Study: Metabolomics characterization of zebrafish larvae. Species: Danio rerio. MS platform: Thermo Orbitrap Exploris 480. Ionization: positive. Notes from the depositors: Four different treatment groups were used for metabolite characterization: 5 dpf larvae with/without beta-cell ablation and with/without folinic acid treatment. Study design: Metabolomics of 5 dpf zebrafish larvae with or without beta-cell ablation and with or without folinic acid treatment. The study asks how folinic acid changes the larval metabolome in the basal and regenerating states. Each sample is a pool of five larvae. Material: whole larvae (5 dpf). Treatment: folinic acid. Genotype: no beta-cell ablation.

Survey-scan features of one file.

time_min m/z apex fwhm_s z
9.21 234.942 1.5e5 12 -
9.21 863.716 1.3e5 11 -
9.21 294.880 1.2e5 14 -
9.21 709.740 1.2e5 9 -
9.21 618.805 1.1e5 7 -
9.21 508.781 1.1e5 7 -
9.21 670.853 1.1e5 7 -
9.21 80.534 9.9e4 4 -
9.21 178.868 9.8e4 9 -
9.21 208.884 9.1e4 14 -
9.21 751.723 8.3e4 15 -
9.21 376.826 8.2e4 17 -
9.22 140.936 4.5e5 13 -
9.22 138.944 3.0e5 14 -
9.22 139.942 2.5e5 14 -
9.22 506.783 1.7e5 14 -
9.22 690.771 1.4e5 9 -
9.22 329.966 1.1e5 14 -
9.22 410.804 1.1e5 15 -
9.22 434.849 1.0e5 6 -
9.22 474.899 9.3e4 16 -
9.22 696.285 8.2e4 5 -
9.22 617.810 8.2e4 7 -
9.22 490.884 7.9e4 9 -
9.23 123.928 1.3e5 12 -
9.24 278.866 1.2e5 18 -
9.25 408.806 2.6e5 17 -
9.25 332.873 2.2e5 5 -
9.25 392.907 1.9e5 15 -
9.25 456.791 1.9e5 18 -
9.25 83.224 1.1e5 3 -
9.25 446.762 1.1e5 18 -
9.25 320.858 9.5e4 9 -
9.27 250.808 9.2e4 7 -
9.27 348.785 9.2e4 11 -
9.28 211.194 9.2e4 16 -
9.31 294.929 2.2e5 12 -
9.31 180.872 1.6e5 18 -
9.32 140.002 1.2e5 11 -
9.32 552.810 9.2e4 4 -
9.32 628.799 8.3e4 3 -
9.32 136.931 7.9e4 5 -
9.33 250.153 3.7e5 13 -
9.34 120.966 7.2e5 3 -
9.34 156.077 4.6e5 11 1
9.34 416.895 4.6e5 5 1
9.34 498.859 2.7e5 5 -
9.34 454.833 1.9e5 4 -
9.34 78.956 1.5e5 3 -
9.34 470.864 9.6e4 3 -
9.34 249.150 8.6e4 9 -
9.36 274.910 6.3e5 4 -
9.36 212.197 4.5e5 16 -
9.36 215.079 4.5e5 8 1
9.36 156.042 3.9e5 7 -
9.36 400.882 3.9e5 5 1
9.36 356.855 3.4e5 3 -
9.36 594.878 2.2e5 3 -
9.36 276.908 1.7e5 3 -
9.36 260.894 1.4e5 4 -
9.36 288.889 1.2e5 4 -
9.36 358.854 1.0e5 4 -
9.36 314.845 9.3e4 3 -
9.37 114.066 6.0e5 16 -
9.37 496.901 5.9e5 3 1
9.37 384.908 4.9e5 3 -
9.37 340.881 4.7e5 3 -
9.37 162.899 4.3e5 4 -
9.37 196.878 3.3e5 4 -
9.37 482.885 2.4e5 3 -
9.37 438.859 2.0e5 3 -
9.37 206.926 1.4e5 5 -
9.37 564.887 1.4e5 3 -
9.37 342.880 1.2e5 3 -
9.37 298.871 1.2e5 3 -
9.37 262.969 1.1e5 4 -
9.37 101.071 1.1e5 5 -
9.37 326.866 9.9e4 3 -
9.37 386.906 9.4e4 3 -
9.37 294.855 8.0e4 3 -
9.38 258.936 7.5e5 3 -
9.38 78.956 5.3e5 5 -
9.38 85.076 5.3e5 5 -
9.38 466.911 3.5e5 3 -
9.38 578.904 2.9e5 4 -
9.38 422.885 2.2e5 3 -
9.38 548.914 2.1e5 3 -
9.38 158.922 2.0e5 5 -
9.38 630.918 1.5e5 3 -
9.38 504.888 1.5e5 3 -
9.38 260.934 1.4e5 3 -
9.38 660.907 1.4e5 4 -
9.38 282.897 1.3e5 3 -
9.38 272.915 1.3e5 3 -
9.38 676.881 1.1e5 3 -
9.38 244.920 1.1e5 4 -
9.38 200.197 1.1e5 8 -
9.38 216.015 9.1e4 5 -
9.39 368.934 6.2e5 5 1
9.39 562.930 5.1e5 4 1
9.39 406.911 3.4e5 3 -
9.39 180.904 3.2e5 5 -
9.39 488.914 2.5e5 3 -
9.39 644.933 2.4e5 4 -
9.39 164.992 2.1e5 6 -
9.39 266.923 1.9e5 5 -
9.39 106.951 1.7e5 8 -
9.39 586.891 1.6e5 3 -
9.39 246.996 1.3e5 6 -
9.39 326.906 1.3e5 3 -
9.39 742.910 9.2e4 3 -
9.39 360.959 8.6e4 6 -
9.39 712.922 8.3e4 3 -
9.39 436.921 8.0e4 3 -
9.40 450.937 5.8e5 4 -
9.40 532.940 3.6e5 4 1
9.40 570.917 2.3e5 3 -
9.40 614.943 2.2e5 3 -
9.40 103.951 2.2e5 7 -
9.40 652.920 2.0e5 3 -
9.40 294.918 1.9e5 6 -
9.40 696.947 1.7e5 3 -
9.40 146.926 1.7e5 5 -
9.40 262.907 1.6e5 10 -
9.40 726.936 1.5e5 4 -
9.40 376.921 1.5e5 5 -
9.40 328.998 1.3e5 5 -
9.40 734.923 1.3e5 4 -
9.40 93.943 1.2e5 5 -
9.40 778.950 1.2e5 9 -
9.40 344.910 1.1e5 3 -
9.40 458.924 1.1e5 11 -
9.40 348.926 1.1e5 3 -
9.40 234.179 9.3e4 6 -
9.40 794.924 7.6e4 3 -
9.41 628.959 6.1e5 3 1
9.41 598.969 5.4e5 9 -
9.41 554.943 5.3e5 9 -
9.41 472.940 5.1e5 7 -
9.41 680.972 3.6e5 9 -
9.41 710.962 3.4e5 7 -
9.41 636.946 3.4e5 9 -
9.41 718.949 3.1e5 9 -
9.41 256.941 3.0e5 7 -
9.41 532.981 2.7e5 3 -
9.41 792.965 2.3e5 6 -
9.41 540.927 2.0e5 3 -
9.41 228.946 1.7e5 7 -
9.41 874.968 1.6e5 8 -
9.41 420.948 1.4e5 9 -
9.41 338.944 1.4e5 9 -
9.41 808.940 1.4e5 4 -
9.41 704.933 1.3e5 11 -
9.41 140.082 1.3e5 5 -
9.41 502.950 1.0e5 10 -
9.41 452.935 9.7e4 3 -
9.41 406.968 8.2e4 3 -
9.42 122.964 2.2e5 7 -
9.42 844.979 2.1e5 7 -
9.42 666.956 1.1e5 3 -
9.42 576.956 9.8e4 3 -
9.42 591.950 8.7e4 3 -
9.43 144.985 1.2e5 7 -
9.43 282.044 9.1e4 11 -
9.45 583.965 1.9e5 8 -
9.45 542.962 1.0e5 8 -
9.45 681.976 7.8e4 6 -
9.46 146.019 2.9e5 9 -
9.46 91.972 2.8e5 10 -
9.46 186.981 1.7e5 12 -
9.46 157.083 9.9e4 9 -
9.46 270.012 9.5e4 5 -
9.46 528.469 9.3e4 7 -
9.47 188.999 5.6e5 9 -
9.47 187.006 5.4e5 9 -
9.47 776.991 5.1e5 9 1
9.47 450.977 4.3e5 9 -
9.47 313.025 4.2e5 14 -
9.47 531.985 4.2e5 9 -
9.47 858.993 3.4e5 7 -
9.47 616.979 3.2e5 7 2
9.47 272.955 2.8e5 9 -
9.47 852.966 2.3e5 7 -
9.47 270.977 2.1e5 10 -
9.47 492.942 2.0e5 5 -
9.47 621.976 1.7e5 7 -
9.47 638.013 1.7e5 5 -
9.47 896.991 1.7e5 6 -
9.47 255.978 1.6e5 5 -
9.47 410.939 1.6e5 8 -
9.47 436.962 1.5e5 5 -
9.47 609.970 1.5e5 7 -
9.47 329.007 1.4e5 11 -
9.47 609.495 1.4e5 7 -
9.47 691.974 1.3e5 7 -
9.47 228.022 1.2e5 6 -
9.47 187.013 1.1e5 5 -
9.47 713.008 1.0e5 7 -
9.47 271.952 9.2e4 9 -
9.47 803.001 9.1e4 4 -
9.47 195.123 8.4e4 5 -
9.47 725.967 8.0e4 6 -
9.48 829.004 6.2e5 6 1
9.48 784.979 5.4e5 6 -
9.48 690.995 3.4e5 5 -
9.48 344.985 2.8e5 7 -
9.48 762.976 2.8e5 9 -
9.48 800.953 2.3e5 5 -
9.48 724.989 2.3e5 5 -
9.48 642.986 2.0e5 8 -
9.48 731.996 1.6e5 6 -
9.48 818.973 1.5e5 4 -
9.48 512.972 1.5e5 5 -
9.48 720.998 1.5e5 5 -
9.48 477.031 1.4e5 9 -
9.48 390.994 1.4e5 11 -
9.48 622.930 1.3e5 9 -
9.48 772.998 1.3e5 5 -
9.48 577.977 1.2e5 7 -
9.48 75.447 1.2e5 5 -
9.48 551.969 1.1e5 7 -
9.48 576.479 1.1e5 9 2
9.48 638.997 1.0e5 7 -
9.48 699.484 9.2e4 5 -
9.48 502.972 9.1e4 7 -
9.48 673.954 9.0e4 7 -
9.48 795.011 9.0e4 6 -
9.48 585.485 8.8e4 5 -
9.48 759.954 8.7e4 5 -
9.48 643.965 8.4e4 8 -
9.48 633.972 8.4e4 8 -
9.48 86.096 8.3e4 18 -
9.48 599.971 8.2e4 4 -
9.48 527.991 7.9e4 6 -
9.49 77.969 1.4e5 9 -
9.49 631.005 1.0e5 5 -
9.49 758.983 9.3e4 7 -
9.49 531.961 8.3e4 11 -
9.50 762.022 3.2e5 7 1
9.50 322.971 3.1e5 7 -
9.50 732.983 2.8e5 6 -
9.50 568.492 2.2e5 5 -
9.50 268.915 2.0e5 12 -
9.50 472.997 1.9e5 8 -
9.50 814.987 1.8e5 7 -
9.50 736.969 1.8e5 3 -
9.50 657.980 1.7e5 7 -
9.50 561.483 1.5e5 6 -
9.50 773.977 1.5e5 5 -
9.50 672.006 1.4e5 6 -
9.50 717.980 1.3e5 3 -
9.50 625.986 1.3e5 5 -
9.50 518.966 1.1e5 13 -
9.50 765.991 1.1e5 5 -
9.50 691.497 9.5e4 4 -
9.50 676.980 9.5e4 7 -
9.50 574.946 9.3e4 7 -
9.50 684.489 8.7e4 4 -
9.50 587.958 8.7e4 7 -
9.50 696.987 8.5e4 8 -
9.50 594.976 8.2e4 8 -
9.50 539.949 8.0e4 7 -
9.50 788.002 7.9e4 4 -
9.51 278.944 7.4e5 9 -
9.51 104.995 6.3e5 5 -
9.51 524.953 5.7e5 9 -
9.51 269.014 5.7e5 7 -
9.51 250.949 5.2e5 10 -
9.51 360.947 5.0e5 9 -
9.51 149.018 4.8e5 17 -
9.51 560.982 4.7e5 6 -
9.51 608.992 4.7e5 5 -
9.51 519.981 4.6e5 6 -
9.51 606.957 4.5e5 7 -
9.51 212.972 4.3e5 12 -
9.51 501.995 4.3e5 7 -
9.51 353.006 4.2e5 9 -
9.51 486.976 4.2e5 8 -
9.51 246.933 4.2e5 13 -
9.51 575.977 4.0e5 7 -
9.51 404.973 3.9e5 9 -
9.51 601.984 3.9e5 6 2
9.51 534.976 3.8e5 7 2
9.51 442.950 3.8e5 7 -
9.51 649.993 3.6e5 3 2
9.51 231.022 3.6e5 16 -
9.51 328.936 3.5e5 9 -
9.51 683.987 3.5e5 6 -
9.51 844.024 3.3e5 6 -
9.51 142.948 3.3e5 17 -
9.51 516.988 3.2e5 9 -
9.51 688.960 3.2e5 10 -
9.51 332.952 3.1e5 11 -
9.51 866.982 3.1e5 6 -
9.51 568.974 3.0e5 8 -
9.51 650.980 3.0e5 7 -
9.51 770.962 2.9e5 5 -
9.51 100.063 2.7e5 6 -
9.51 262.982 2.7e5 17 -
9.51 497.967 2.6e5 5 -
9.51 572.964 2.4e5 3 -
9.51 251.983 2.3e5 8 -
9.51 200.041 2.3e5 16 -
9.51 350.918 2.1e5 9 -
9.51 543.982 2.1e5 5 -
9.51 681.020 2.0e5 5 -
9.51 496.959 1.9e5 9 -
9.51 527.490 1.9e5 7 -
9.51 748.005 1.9e5 5 -
9.51 527.967 1.9e5 5 -
9.51 698.982 1.8e5 6 -
9.51 592.971 1.7e5 5 -
9.51 256.987 1.7e5 9 -
9.51 395.028 1.7e5 13 -
9.51 485.987 1.6e5 7 -
9.51 739.984 1.6e5 8 -
9.51 426.987 1.6e5 9 -
9.51 247.004 1.6e5 17 -
9.51 754.009 1.6e5 5 -
9.51 584.983 1.6e5 7 -
9.51 553.975 1.5e5 7 -
9.51 414.955 1.5e5 14 -
9.51 654.968 1.4e5 7 -
9.51 806.994 1.4e5 7 -
9.51 432.966 1.3e5 7 -
9.51 751.965 1.3e5 5 -
9.51 882.958 1.3e5 10 -
9.51 180.978 1.3e5 20 -
9.51 520.482 1.2e5 9 -
9.51 578.961 1.1e5 7 -
9.51 624.964 1.1e5 5 -
9.51 556.995 1.1e5 11 -
9.51 559.034 1.1e5 10 -
9.51 536.975 1.1e5 5 -
9.51 613.962 1.1e5 5 -
9.51 140.082 1.1e5 6 -
9.51 661.973 1.0e5 9 -
9.51 643.487 1.0e5 3 -
9.51 267.957 1.0e5 10 -
9.51 720.015 9.9e4 6 -
9.51 210.956 9.8e4 15 -
9.51 550.950 9.2e4 7 -
9.51 392.990 9.2e4 11 -
9.51 665.968 9.0e4 11 -
9.51 86.060 7.7e4 89 -
9.52 87.977 5.6e5 12 -
9.52 579.970 1.5e5 6 -
9.52 99.055 1.3e5 67 -
9.56 179.093 2.5e5 67 -
9.56 197.103 2.2e5 75 -
9.56 187.126 1.1e5 71 -
9.56 149.023 7.7e4 7 -
9.57 99.075 1.2e5 39 -
9.62 159.113 8.1e4 108 -
9.63 215.079 7.4e5 5 1
9.63 156.042 5.3e5 6 1
9.63 199.105 3.8e5 5 1
9.63 78.956 2.8e5 9 -
9.63 178.059 2.2e5 21 -
9.63 266.923 1.8e5 10 -
9.63 324.908 1.4e5 8 -
9.63 348.926 9.3e4 10 -
9.63 332.895 9.1e4 8 -
9.63 294.000 8.8e4 13 -
9.63 328.997 7.7e4 8 -
9.64 255.098 3.0e5 8 1
9.64 234.918 1.0e5 11 -
9.64 168.946 7.9e4 8 -
9.65 164.992 1.4e5 12 -
9.65 204.928 7.9e4 13 -
9.66 78.956 2.7e5 10 -
9.67 85.076 6.4e5 8 -
9.67 151.109 3.0e5 18 -
9.70 160.901 4.4e5 16 -
9.71 212.197 2.4e5 22 -
9.71 128.118 9.4e4 58 -
9.72 150.112 1.1e5 23 -
9.75 94.930 1.5e5 17 -
9.75 176.875 8.0e4 17 -
9.85 266.160 1.4e5 17 1
9.92 118.086 3.8e5 18 -
9.96 265.112 2.6e5 16 1
9.99 114.066 5.7e5 27 -
10.29 170.146 2.1e5 10 -
10.30 103.087 2.7e5 54 -
10.33 119.082 1.1e5 56 -
10.34 179.128 4.0e5 11 2
10.34 358.254 1.8e5 11 1
10.40 114.066 5.6e5 29 -
10.43 220.647 9.6e4 13 2
10.44 111.092 7.7e4 200 -
10.49 101.071 2.9e5 56 1
10.49 87.092 2.9e5 61 -
10.49 74.060 2.0e5 62 -
10.57 118.086 4.5e5 12 -
10.57 81.045 4.1e5 8 -
10.58 103.087 2.4e5 2 -
10.60 369.250 5.1e5 5 1
10.60 84.081 1.9e5 3 -
10.60 227.655 1.2e5 9 2
